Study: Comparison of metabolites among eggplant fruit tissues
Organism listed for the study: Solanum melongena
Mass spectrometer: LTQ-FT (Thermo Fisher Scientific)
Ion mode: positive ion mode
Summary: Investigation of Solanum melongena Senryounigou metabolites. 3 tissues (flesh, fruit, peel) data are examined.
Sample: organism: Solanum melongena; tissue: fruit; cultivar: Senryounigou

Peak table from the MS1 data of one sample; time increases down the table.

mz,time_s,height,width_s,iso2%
559.353,1721,1.1e3,74,-
189.015,1721,8.5e2,44,-
235.177,1723,2.1e3,101,-
483.328,1726,1.3e3,27,-
610.270,1726,1.0e3,55,-
117.589,1726,9.6e2,63,-
469.339,1726,9.0e2,12,-
1132.652,1726,8.7e2,17,-
1119.695,1728,2.7e3,22,-
1494.498,1728,1.2e3,27,-
1140.617,1728,1.2e3,94,-
540.593,1728,9.4e2,17,-
405.204,1728,8.2e2,53,-
1124.776,1728,7.6e2,20,-
376.019,1731,2.4e3,22,-
663.301,1731,2.1e3,17,-
1101.615,1731,1.8e3,360,-
266.233,1731,1.7e3,47,-
1134.749,1731,1.2e3,27,-
607.265,1731,1.1e3,60,-
391.289,1731,9.5e2,17,-
580.334,1733,1.5e3,25,-
236.184,1735,2.5e3,98,-
1119.557,1735,9.1e2,103,-
236.179,1735,6.2e2,25,-
680.328,1738,1.7e3,22,-
524.333,1738,1.2e3,25,-
1118.598,1738,1.1e3,38,-
811.391,1738,8.8e2,17,-
1132.791,1738,8.5e2,22,-
266.225,1738,6.6e2,30,-
1123.703,1741,2.6e3,17,-
609.242,1741,1.4e3,379,-
1119.861,1741,7.5e2,45,-
1133.669,1741,5.7e2,15,-
524.353,1743,2.5e3,126,-
262.183,1743,1.4e3,88,-
810.483,1743,9.1e2,123,-
611.287,1745,1.3e3,148,-
708.468,1745,7.3e2,15,-
694.343,1748,2.6e3,30,-
198.185,1748,1.2e3,43,-
677.285,1748,9.4e2,17,-
377.028,1748,8.2e2,23,-
376.010,1748,6.5e2,20,-
573.353,1750,1.4e3,52,-
524.400,1750,1.3e3,46,-
249.206,1753,1.5e3,10,-
610.212,1753,8.0e2,28,-
378.006,1753,6.5e2,43,-
541.282,1755,2.1e3,18,-
1124.708,1755,1.7e3,15,-
608.774,1755,1.0e3,35,-
378.016,1758,2.1e3,10,-
1102.619,1758,1.2e3,20,-
1142.658,1758,8.5e2,37,-
469.338,1758,8.1e2,15,-
1120.823,1758,7.4e2,60,-
1118.866,1758,6.8e2,25,-
1119.602,1761,8.4e2,107,-
714.530,1763,7.1e2,18,-
378.016,1766,2.3e3,34,-
378.046,1766,1.6e3,84,-
810.896,1766,1.3e3,118,-
376.053,1766,1.2e3,191,-
1125.708,1766,1.0e3,26,-
1102.606,1768,1.1e3,20,-
377.031,1768,9.6e2,65,-
559.342,1768,9.0e2,147,-
715.521,1768,8.6e2,65,-
1132.651,1768,7.9e2,21,-
1119.644,1771,1.4e3,74,-
609.319,1771,9.7e2,31,-
380.027,1771,9.4e2,71,-
378.055,1771,5.3e2,23,-
1123.551,1773,8.4e2,28,-
469.369,1773,7.2e2,20,-
810.986,1773,6.1e2,26,-
1125.742,1773,5.3e2,18,-
391.284,1776,2.8e3,191,-
188.017,1776,1.6e3,20,-
724.493,1776,1.2e3,26,-
1121.734,1776,1.1e3,36,-
117.589,1776,6.6e2,26,-
810.371,1778,2.9e3,792,-
524.363,1778,2.4e3,29,-
376.019,1778,2.0e3,33,-
236.184,1778,1.9e3,10,-
224.186,1778,1.3e3,52,-
695.347,1778,1.1e3,23,-
525.387,1778,1.0e3,10,-
379.030,1778,9.9e2,74,-
189.015,1778,8.7e2,36,-
1102.826,1778,8.3e2,46,-
610.234,1778,7.4e2,44,-
625.254,1781,2.8e3,10,-
810.394,1781,1.6e3,78,-
188.018,1781,9.6e2,130,-
1139.555,1781,9.6e2,56,-
677.317,1784,3.3e3,21,-
377.042,1784,1.5e3,18,-
1124.736,1784,9.7e2,99,-
524.343,1784,7.9e2,28,-
575.370,1786,2.1e3,71,-
647.308,1786,1.4e3,39,-
405.448,1786,1.1e3,61,-
117.589,1786,7.5e2,37,-
610.310,1786,6.9e2,27,-
677.285,1786,6.2e2,18,-
496.325,1786,4.4e2,13,-
540.614,1789,2.7e3,39,-
262.185,1789,8.3e2,21,-
540.593,1789,5.7e2,18,-
266.233,1791,2.1e3,70,-
524.363,1791,2.0e3,32,-
380.022,1791,1.2e3,107,-
525.380,1797,1.3e3,24,-
682.344,1799,2.1e3,29,-
1120.648,1799,6.2e2,13,-
1101.901,1799,5.4e2,32,-
378.016,1802,2.5e3,34,-
551.854,1802,1.7e3,21,-
540.927,1802,9.1e2,19,-
1124.774,1802,8.7e2,29,-
1134.748,1805,1.3e3,40,-
796.476,1805,1.2e3,13,-
811.375,1805,1.1e3,65,-
576.373,1805,1.1e3,21,-
1101.824,1805,1.1e3,107,-
696.326,1807,2.1e3,19,-
339.659,1807,1.5e3,11,-
559.353,1807,8.7e2,63,-
680.320,1807,7.5e2,13,-
379.044,1807,7.4e2,29,-
1102.749,1810,2.1e3,257,-
379.049,1810,8.0e2,42,-
1118.598,1813,1.0e3,100,-
811.393,1813,8.6e2,66,-
379.031,1813,7.4e2,92,-
610.270,1815,7.8e2,47,-
249.206,1818,2.1e3,86,-
625.292,1821,1.1e3,21,-
811.351,1821,7.4e2,32,-
524.352,1823,1.1e3,66,-
1147.761,1826,1.2e3,71,-
724.492,1826,1.1e3,53,-
304.640,1829,1.4e3,105,-
1140.745,1829,1.4e3,86,-
1119.858,1829,9.6e2,16,-
377.044,1829,9.4e2,18,-
324.207,1829,8.8e2,32,-
811.329,1829,7.0e2,29,-
551.341,1829,6.7e2,29,-
1123.703,1831,3.1e3,31,-
715.574,1831,9.4e2,79,-
1132.705,1831,8.8e2,26,-
1103.627,1831,6.9e2,24,-
707.430,1831,6.3e2,18,-
609.229,1834,1.7e3,68,-
117.589,1834,6.1e2,16,-
376.059,1834,5.5e2,50,-
1119.558,1836,1.1e3,42,-
1103.753,1836,9.0e2,78,-
610.247,1836,8.0e2,90,-
1102.617,1842,1.5e3,158,-
679.351,1842,1.0e3,34,-
559.352,1842,9.3e2,62,-
811.464,1842,7.8e2,55,-
469.363,1842,6.9e2,16,-
377.029,1842,5.8e2,34,-
391.275,1842,5.6e2,26,-
540.947,1844,3.3e3,59,-
380.017,1844,5.3e2,37,-
1118.643,1847,1.9e3,106,-
1123.552,1847,1.3e3,34,-
524.363,1847,1.2e3,42,-
198.185,1847,1.0e3,63,-
1124.781,1847,8.7e2,21,-
810.309,1847,5.4e2,18,-
697.363,1849,1.7e3,34,-
1119.864,1849,8.6e2,42,-
679.313,1849,6.2e2,16,-
378.016,1852,2.3e3,39,-
1102.538,1852,1.2e3,130,-
376.012,1852,8.8e2,55,-
117.589,1852,6.3e2,45,-
376.019,1855,2.1e3,34,-
626.280,1855,1.3e3,39,-
1121.727,1855,1.1e3,37,-
811.919,1857,3.0e3,53,-
249.206,1857,1.7e3,87,-
380.022,1857,1.4e3,81,-
608.274,1857,1.3e3,21,-
1118.900,1857,1.1e3,16,-
1140.572,1857,1.1e3,39,-
610.234,1857,8.1e2,37,-
380.012,1857,6.0e2,47,-
540.924,1857,5.8e2,21,-
378.005,1857,5.7e2,52,-
709.481,1860,2.8e3,91,-
